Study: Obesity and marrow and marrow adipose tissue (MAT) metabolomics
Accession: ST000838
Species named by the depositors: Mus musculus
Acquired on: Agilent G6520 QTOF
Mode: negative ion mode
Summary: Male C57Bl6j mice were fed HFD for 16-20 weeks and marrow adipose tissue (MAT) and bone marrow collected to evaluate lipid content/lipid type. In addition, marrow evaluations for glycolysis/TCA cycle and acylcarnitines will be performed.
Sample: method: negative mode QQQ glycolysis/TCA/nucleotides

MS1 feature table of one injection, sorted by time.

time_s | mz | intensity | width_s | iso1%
1557 | 156.947 | 1.6e3 | 168 | -
1557 | 345.094 | 9.2e2 | 10 | -
1557 | 180.992 | 8.3e2 | 103 | -
1561 | 294.896 | 9.9e2 | 8 | -
1561 | 299.822 | 8.9e2 | 27 | -
1562 | 285.052 | 8.8e2 | 8 | -
1563 | 329.923 | 1.1e3 | 7 | -
1563 | 338.975 | 9.3e2 | 9 | -
1563 | 329.097 | 8.6e2 | 30 | -
1564 | 331.925 | 1.1e3 | 6 | -
1565 | 315.909 | 9.5e2 | 50 | -
1565 | 530.323 | 9.4e2 | 23 | -
1567 | 371.871 | 8.0e2 | 56 | -
1568 | 212.933 | 1.0e3 | 19 | -
1570 | 230.918 | 1.1e3 | 93 | -
1572 | 284.270 | 1.1e3 | 150 | -
1574 | 212.930 | 1.1e3 | 24 | -
1575 | 260.922 | 1.7e3 | 161 | -
1576 | 380.908 | 1.1e3 | 147 | -
1577 | 474.846 | 2.1e3 | 163 | -
1578 | 250.981 | 8.5e2 | 32 | -
1579 | 446.244 | 8.5e2 | 20 | -
1582 | 357.000 | 8.1e2 | 9 | -
1583 | 367.893 | 8.4e2 | 9 | -
1585 | 253.023 | 1.4e3 | 36 | -
1587 | 276.934 | 1.9e3 | 278 | -
1587 | 168.992 | 7.9e2 | 36 | -
1588 | 601.954 | 1.2e3 | 14 | -
1590 | 432.265 | 9.4e2 | 18 | -
1591 | 155.948 | 2.1e3 | 259 | -
1592 | 412.827 | 9.1e2 | 75 | -
1593 | 290.909 | 2.0e3 | 73 | -
1593 | 294.892 | 1.3e3 | 130 | -
1593 | 475.294 | 8.5e2 | 6 | -
1593 | 285.047 | 8.1e2 | 10 | -
1595 | 491.278 | 9.1e2 | 11 | -
1596 | 256.239 | 1.1e3 | 94 | -
1598 | 460.236 | 8.1e2 | 12 | -
1600 | 329.926 | 1.3e3 | 104 | -
1600 | 390.257 | 1.1e3 | 9 | -
1601 | 198.957 | 1.7e3 | 207 | -
1601 | 309.105 | 1.3e3 | 41 | -
1601 | 434.301 | 1.3e3 | 10 | -
1601 | 195.815 | 9.8e2 | 13 | -
1602 | 260.922 | 1.4e3 | 75 | -
1603 | 671.336 | 9.4e2 | 21 | -
1604 | 293.893 | 1.6e3 | 174 | -
1604 | 514.290 | 9.6e2 | 18 | -
1604 | 518.288 | 8.3e2 | 11 | -
1605 | 276.934 | 1.6e3 | 88 | -
1605 | 174.060 | 1.3e3 | 71 | -
1605 | 388.975 | 1.1e3 | 9 | -
1605 | 291.099 | 1.0e3 | 26 | -
1605 | 192.072 | 9.5e2 | 25 | -
1605 | 665.341 | 8.8e2 | 19 | -
1605 | 375.187 | 8.8e2 | 15 | -
1606 | 248.047 | 1.2e3 | 35 | -
1606 | 591.333 | 1.1e3 | 15 | -
1606 | 315.905 | 8.7e2 | 29 | -
1607 | 233.061 | 1.1e3 | 15 | -
1607 | 638.330 | 8.7e2 | 8 | -
1607 | 304.066 | 8.4e2 | 7 | -
1607 | 521.987 | 7.9e2 | 24 | -
1608 | 289.097 | 8.4e2 | 26 | -
1609 | 661.374 | 1.5e3 | 89 | -
1609 | 317.101 | 8.0e2 | 19 | -
1610 | 474.258 | 1.3e3 | 23 | -
1611 | 491.274 | 1.7e3 | 69 | -
1611 | 617.348 | 1.2e3 | 7 | -
1611 | 420.228 | 9.8e2 | 11 | -
1611 | 448.268 | 8.8e2 | 35 | -
1611 | 285.050 | 8.8e2 | 48 | -
1612 | 438.968 | 1.3e3 | 30 | -
1612 | 755.379 | 8.9e2 | 21 | -
1613 | 435.285 | 1.5e3 | 9 | -
1613 | 450.313 | 1.2e3 | 26 | -
1613 | 543.292 | 1.2e3 | 17 | -
1613 | 546.313 | 1.1e3 | 14 | -
1613 | 196.997 | 8.4e2 | 16 | -
1614 | 459.312 | 1.7e3 | 23 | -
1614 | 248.045 | 1.4e3 | 5 | -
1615 | 253.019 | 1.6e3 | 30 | -
1615 | 477.268 | 1.5e3 | 15 | -
1615 | 753.382 | 1.1e3 | 129 | 52
1615 | 519.283 | 1.1e3 | 58 | -
1616 | 591.336 | 1.4e3 | 17 | -
1616 | 334.142 | 9.0e2 | 63 | -
1617 | 697.353 | 1.7e3 | 90 | 49
1617 | 477.273 | 1.5e3 | 42 | -
1617 | 331.105 | 1.4e3 | 19 | -
1617 | 419.279 | 1.2e3 | 7 | -
1617 | 346.097 | 8.7e2 | 22 | -
1617 | 391.249 | 8.3e2 | 44 | -
1618 | 446.243 | 2.0e3 | 110 | -
1618 | 297.825 | 1.4e3 | 93 | -
1618 | 516.290 | 1.3e3 | 9 | -
1618 | 275.108 | 1.1e3 | 40 | -
1618 | 294.890 | 8.5e2 | 11 | -
1618 | 528.285 | 8.2e2 | 10 | -
1619 | 488.966 | 1.5e3 | 16 | -
1619 | 527.281 | 1.4e3 | 95 | -
1619 | 458.229 | 1.3e3 | 85 | -
1619 | 309.103 | 1.2e3 | 50 | -
1619 | 341.034 | 1.0e3 | 35 | -
1619 | 375.189 | 9.3e2 | 8 | -
1619 | 420.233 | 9.2e2 | 6 | -
1619 | 518.289 | 9.1e2 | 10 | -
1619 | 344.984 | 8.4e2 | 30 | -
1620 | 729.362 | 1.1e3 | 31 | -
1620 | 390.130 | 1.0e3 | 15 | -
1620 | 506.295 | 9.4e2 | 13 | -
1620 | 607.367 | 9.2e2 | 16 | -
1621 | 447.273 | 2.0e3 | 93 | -
1621 | 675.347 | 9.1e2 | 24 | -
1621 | 157.122 | 8.1e2 | 9 | -
1622 | 681.353 | 1.3e3 | 89 | 61
1622 | 543.301 | 1.3e3 | 30 | -
1622 | 431.184 | 9.4e2 | 10 | -
1622 | 364.238 | 8.9e2 | 38 | -
1622 | 639.325 | 8.3e2 | 41 | -
1622 | 403.194 | 8.3e2 | 20 | -
1623 | 472.253 | 2.0e3 | 174 | -
1623 | 476.330 | 1.5e3 | 22 | -
1623 | 460.241 | 1.4e3 | 26 | -
1623 | 419.276 | 1.3e3 | 34 | -
1623 | 209.066 | 1.1e3 | 163 | -
1623 | 755.378 | 9.9e2 | 58 | -
1623 | 192.070 | 9.0e2 | 31 | -
1624 | 416.272 | 2.0e3 | 71 | -
1624 | 275.221 | 1.5e3 | 52 | -
1624 | 432.266 | 1.4e3 | 23 | -
1624 | 419.215 | 1.4e3 | 48 | -
1624 | 358.159 | 1.1e3 | 36 | -
1624 | 291.103 | 9.2e2 | 27 | -
1624 | 556.334 | 9.1e2 | 25 | -
1624 | 511.290 | 8.9e2 | 10 | -
1625 | 663.348 | 2.0e3 | 123 | -
1625 | 637.345 | 1.9e3 | 30 | -
1625 | 532.318 | 1.6e3 | 55 | -
1625 | 445.257 | 1.5e3 | 15 | -
1625 | 664.338 | 1.3e3 | 35 | -
1625 | 605.346 | 1.1e3 | 86 | -
1625 | 365.228 | 8.4e2 | 6 | -
1625 | 619.344 | 8.1e2 | 15 | -
1625 | 638.336 | 8.0e2 | 23 | -
1626 | 727.364 | 2.0e3 | 86 | -
1626 | 418.233 | 1.8e3 | 75 | -
1626 | 390.255 | 1.8e3 | 77 | -
1626 | 475.292 | 1.6e3 | 13 | -
1626 | 316.066 | 1.6e3 | 28 | -
1626 | 581.359 | 1.4e3 | 45 | -
1626 | 546.317 | 1.3e3 | 14 | -
1626 | 545.300 | 1.2e3 | 36 | -
1626 | 591.336 | 1.1e3 | 12 | -
1626 | 360.145 | 9.9e2 | 33 | -
1626 | 332.135 | 9.7e2 | 16 | -
1626 | 289.101 | 8.7e2 | 19 | -
1627 | 588.959 | 1.9e3 | 18 | -
1627 | 435.287 | 1.7e3 | 46 | -
1627 | 699.365 | 1.3e3 | 18 | 52
1627 | 545.296 | 1.2e3 | 39 | -
1627 | 791.373 | 8.6e2 | 17 | -
1628 | 531.305 | 1.9e3 | 28 | -
1628 | 499.281 | 1.7e3 | 96 | -
1628 | 506.300 | 1.3e3 | 29 | -
1628 | 617.351 | 1.3e3 | 34 | -
1628 | 544.304 | 1.2e3 | 38 | -
1628 | 299.206 | 1.1e3 | 16 | -
1628 | 683.345 | 9.5e2 | 60 | -
1628 | 607.366 | 9.0e2 | 5 | -
1629 | 480.975 | 1.7e3 | 21 | -
1629 | 665.337 | 1.2e3 | 102 | -
1629 | 348.879 | 1.1e3 | 37 | -
1629 | 672.344 | 9.5e2 | 37 | -
1629 | 284.272 | 9.4e2 | 9 | -
1629 | 199.171 | 9.2e2 | 28 | -
1630 | 502.267 | 1.9e3 | 58 | -
1630 | 486.257 | 1.9e3 | 209 | -
1630 | 579.332 | 1.4e3 | 44 | -
1630 | 275.108 | 1.1e3 | 44 | -
1630 | 763.343 | 9.8e2 | 89 | -
1630 | 423.277 | 8.2e2 | 40 | -
1631 | 331.102 | 2.0e3 | 18 | -
1631 | 464.272 | 1.6e3 | 77 | -
1631 | 591.326 | 1.3e3 | 14 | -
1631 | 475.287 | 1.3e3 | 19 | -
1631 | 346.100 | 1.1e3 | 6 | -
1631 | 233.062 | 1.1e3 | 7 | -
1631 | 450.311 | 9.5e2 | 13 | -
1631 | 195.035 | 9.5e2 | 37 | -
1631 | 431.181 | 9.5e2 | 28 | -
1631 | 417.183 | 8.2e2 | 8 | -
1632 | 346.881 | 1.7e3 | 214 | -
1632 | 546.313 | 1.3e3 | 24 | -
1632 | 317.097 | 1.3e3 | 31 | -
1632 | 465.266 | 8.6e2 | 10 | -
1632 | 698.361 | 8.2e2 | 19 | -
1633 | 671.338 | 2.0e3 | 124 | -
1633 | 460.235 | 1.6e3 | 20 | -
1633 | 346.093 | 1.3e3 | 20 | -
1633 | 729.361 | 1.2e3 | 140 | 44
1633 | 380.908 | 9.1e2 | 125 | -
1633 | 585.343 | 8.9e2 | 5 | -
1634 | 514.294 | 1.4e3 | 81 | -
1634 | 219.847 | 1.2e3 | 132 | -
1634 | 543.293 | 1.2e3 | 20 | -
1634 | 500.273 | 1.1e3 | 51 | -
1634 | 193.055 | 9.0e2 | 10 | -
1634 | 358.160 | 8.8e2 | 21 | -
1635 | 257.821 | 1.7e3 | 207 | -
1635 | 474.259 | 1.5e3 | 35 | -
1635 | 423.247 | 1.0e3 | 7 | -
1635 | 544.298 | 9.0e2 | 5 | -
1636 | 253.219 | 1.7e3 | 13 | -
1636 | 636.360 | 1.0e3 | 52 | -
1636 | 367.067 | 1.0e3 | 29 | -
1637 | 637.346 | 1.6e3 | 14 | -
1637 | 401.201 | 9.2e2 | 57 | -
1637 | 528.286 | 9.0e2 | 8 | -
1638 | 485.270 | 1.4e3 | 65 | -
1638 | 511.285 | 1.1e3 | 22 | -
1638 | 572.328 | 8.1e2 | 39 | -
1638 | 259.819 | 8.0e2 | 104 | -
1639 | 255.825 | 2.0e3 | 234 | -
1639 | 474.264 | 1.2e3 | 8 | -
1639 | 664.340 | 9.7e2 | 15 | -
1639 | 511.293 | 9.3e2 | 14 | -
1639 | 679.376 | 8.3e2 | 15 | -
1639 | 337.206 | 8.3e2 | 19 | -
1639 | 221.844 | 7.9e2 | 43 | -
1640 | 180.991 | 1.6e3 | 34 | -
1640 | 477.281 | 1.3e3 | 15 | -
1640 | 591.332 | 1.1e3 | 11 | -
1640 | 543.302 | 1.1e3 | 9 | -
1640 | 765.355 | 9.1e2 | 46 | -
1641 | 233.061 | 1.1e3 | 12 | -
1641 | 289.094 | 8.6e2 | 13 | -
1641 | 279.163 | 7.9e2 | 18 | -
1642 | 532.314 | 1.5e3 | 13 | -
1642 | 643.362 | 1.2e3 | 60 | -
1642 | 391.119 | 7.9e2 | 7 | -
1643 | 699.369 | 1.3e3 | 16 | -
1643 | 450.308 | 1.0e3 | 32 | -
1643 | 375.181 | 8.0e2 | 15 | -
1643 | 318.147 | 7.9e2 | 10 | -
1644 | 419.013 | 1.6e3 | 16 | 26
1645 | 281.251 | 2.0e3 | 29 | -
1645 | 581.365 | 1.2e3 | 9 | -
1645 | 299.822 | 1.0e3 | 49 | -
1646 | 341.034 | 1.5e3 | 24 | -
1646 | 617.349 | 1.2e3 | 78 | -
1646 | 579.326 | 9.4e2 | 5 | -
1647 | 294.890 | 9.4e2 | 6 | -
1647 | 448.273 | 8.7e2 | 11 | -
1648 | 586.347 | 2.1e3 | 14 | 43
1648 | 459.309 | 1.3e3 | 14 | -
1648 | 420.226 | 1.1e3 | 15 | -
1649 | 284.270 | 2.0e3 | 42 | -
1649 | 339.201 | 1.7e3 | 9 | -
1649 | 235.925 | 1.1e3 | 49 | -
1650 | 673.349 | 1.7e3 | 67 | 39
1650 | 269.250 | 1.1e3 | 16 | -
1650 | 318.068 | 7.9e2 | 15 | -
1651 | 397.867 | 1.0e3 | 107 | -
1651 | 545.304 | 9.0e2 | 10 | -
1652 | 583.332 | 9.4e2 | 16 | -
1652 | 348.883 | 9.3e2 | 52 | -
1652 | 358.161 | 8.0e2 | 9 | -
1653 | 477.270 | 1.5e3 | 33 | -
1653 | 193.056 | 1.0e3 | 136 | -
1654 | 196.996 | 8.6e2 | 59 | -
1655 | 253.019 | 1.8e3 | 30 | -
1655 | 285.100 | 9.6e2 | 24 | -
1655 | 500.268 | 9.0e2 | 21 | -
1655 | 289.101 | 8.3e2 | 13 | -
1656 | 317.093 | 1.1e3 | 11 | -
1656 | 581.357 | 1.0e3 | 11 | -
1657 | 637.340 | 1.6e3 | 52 | -
1657 | 474.844 | 8.2e2 | 47 | -
1658 | 699.360 | 1.3e3 | 36 | -
1658 | 293.892 | 1.2e3 | 33 | -
1658 | 263.057 | 9.7e2 | 29 | -
1658 | 420.237 | 9.5e2 | 7 | -
1658 | 367.889 | 8.2e2 | 76 | -
1659 | 471.261 | 1.3e3 | 146 | -
1659 | 516.285 | 1.3e3 | 57 | -
1659 | 475.285 | 1.2e3 | 42 | -
1659 | 532.312 | 1.1e3 | 12 | -
1659 | 546.317 | 9.5e2 | 10 | -
1659 | 191.023 | 8.4e2 | 44 | -
1660 | 543.294 | 9.5e2 | 10 | -
1660 | 448.265 | 8.0e2 | 17 | -
1661 | 416.269 | 1.6e3 | 8 | -
1661 | 445.252 | 1.2e3 | 6 | -
1661 | 664.341 | 1.0e3 | 55 | -
1662 | 475.290 | 1.3e3 | 7 | -
1662 | 346.096 | 1.1e3 | 26 | -
1662 | 309.103 | 1.1e3 | 19 | -
1662 | 432.272 | 9.5e2 | 9 | -
1662 | 375.186 | 8.4e2 | 20 | -
1663 | 423.095 | 9.4e2 | 62 | -
1664 | 209.066 | 1.4e3 | 50 | -
1664 | 544.304 | 8.9e2 | 18 | -
1665 | 390.128 | 1.1e3 | 12 | -
1665 | 431.183 | 9.5e2 | 9 | -
1666 | 297.030 | 9.1e2 | 26 | -
1666 | 171.138 | 8.1e2 | 22 | -
1666 | 420.236 | 8.1e2 | 9 | -
1667 | 445.243 | 1.3e3 | 8 | -
1667 | 435.290 | 1.1e3 | 22 | -
1667 | 528.293 | 9.6e2 | 30 | -
1667 | 214.917 | 8.4e2 | 6 | -
1668 | 502.264 | 1.7e3 | 20 | -
1668 | 253.019 | 1.6e3 | 13 | -
1668 | 390.261 | 1.2e3 | 7 | -
1668 | 367.066 | 8.9e2 | 16 | -
1668 | 422.231 | 8.7e2 | 39 | -
1669 | 402.999 | 1.8e3 | 264 | -
1669 | 673.349 | 1.3e3 | 34 | -
1669 | 214.919 | 9.8e2 | 19 | -
1670 | 579.333 | 1.2e3 | 28 | 45
1670 | 289.087 | 8.5e2 | 14 | -
1670 | 272.890 | 8.0e2 | 20 | -
1671 | 194.911 | 1.4e3 | 18 | -
1671 | 581.363 | 8.9e2 | 32 | -
1671 | 285.051 | 8.3e2 | 33 | -
1671 | 415.187 | 8.3e2 | 11 | -
1671 | 328.962 | 8.2e2 | 23 | -
1672 | 290.909 | 2.0e3 | 185 | -
1672 | 459.310 | 1.1e3 | 15 | -
1672 | 136.891 | 9.7e2 | 33 | -
1672 | 591.333 | 9.0e2 | 44 | -
1672 | 343.106 | 8.8e2 | 12 | -
1672 | 377.090 | 7.9e2 | 66 | -
1673 | 491.267 | 1.5e3 | 18 | -
1673 | 435.284 | 1.1e3 | 29 | -
1673 | 291.097 | 9.0e2 | 6 | -
1673 | 618.348 | 8.4e2 | 22 | -
1674 | 211.934 | 2.0e3 | 206 | -
1674 | 485.266 | 1.0e3 | 15 | -
1674 | 514.286 | 1.0e3 | 33 | -
1675 | 340.038 | 9.0e2 | 38 | -
1676 | 444.975 | 1.7e3 | 12 | -
1676 | 208.073 | 1.3e3 | 106 | -
1676 | 474.256 | 1.3e3 | 11 | -
1676 | 191.022 | 9.1e2 | 28 | -
1676 | 374.145 | 8.2e2 | 53 | -
1677 | 317.097 | 1.4e3 | 36 | -
1677 | 532.315 | 1.3e3 | 42 | -
1677 | 360.142 | 1.1e3 | 29 | -
1677 | 372.137 | 8.5e2 | 30 | -
1677 | 196.994 | 8.4e2 | 24 | -
1678 | 352.860 | 8.2e2 | 41 | -
1678 | 528.283 | 7.9e2 | 37 | -
1679 | 288.069 | 1.4e3 | 121 | -
1679 | 491.270 | 1.1e3 | 8 | -
1679 | 579.331 | 1.0e3 | 73 | -
1679 | 545.296 | 1.0e3 | 39 | -
1679 | 328.021 | 9.4e2 | 31 | -
1679 | 636.357 | 8.2e2 | 27 | -
1680 | 416.271 | 1.5e3 | 66 | -
1681 | 637.347 | 1.2e3 | 15 | -
1682 | 194.910 | 1.4e3 | 7 | -
1682 | 293.894 | 1.3e3 | 29 | -
1682 | 419.274 | 8.3e2 | 18 | -
1683 | 195.035 | 1.0e3 | 53 | -
1683 | 263.056 | 8.7e2 | 22 | -
1683 | 431.190 | 8.4e2 | 7 | -
1684 | 250.983 | 2.0e3 | 66 | -
1684 | 445.242 | 1.3e3 | 8 | -
1684 | 309.104 | 9.1e2 | 15 | -
1684 | 639.320 | 8.1e2 | 31 | -
1685 | 500.268 | 9.4e2 | 12 | -
1686 | 326.025 | 2.0e3 | 199 | -
1686 | 331.924 | 1.1e3 | 67 | -
1686 | 423.093 | 8.3e2 | 31 | -
1687 | 473.270 | 2.0e3 | 40 | -
1687 | 502.264 | 1.7e3 | 50 | -
1687 | 623.322 | 1.4e3 | 57 | -
1687 | 527.281 | 1.3e3 | 42 | -
1687 | 474.253 | 1.2e3 | 6 | -
1687 | 543.295 | 1.1e3 | 30 | -
1687 | 330.088 | 8.5e2 | 70 | -
1687 | 348.093 | 8.2e2 | 28 | -
1689 | 119.017 | 1.9e3 | 16 | -
1689 | 389.127 | 1.5e3 | 9 | -
1689 | 253.020 | 1.4e3 | 13 | -
1689 | 415.181 | 1.1e3 | 30 | -
1689 | 458.223 | 1.0e3 | 13 | -
1689 | 432.269 | 8.9e2 | 11 | -
1689 | 359.116 | 8.2e2 | 7 | -
1689 | 328.964 | 8.0e2 | 5 | -
1690 | 299.822 | 1.0e3 | 91 | -
1690 | 544.300 | 1.0e3 | 23 | -
1690 | 664.333 | 9.2e2 | 17 | -
1690 | 500.260 | 8.9e2 | 7 | -
1691 | 317.094 | 1.5e3 | 20 | -
1691 | 209.066 | 1.4e3 | 60 | -
1691 | 331.921 | 1.3e3 | 10 | -
1691 | 545.290 | 1.0e3 | 14 | -
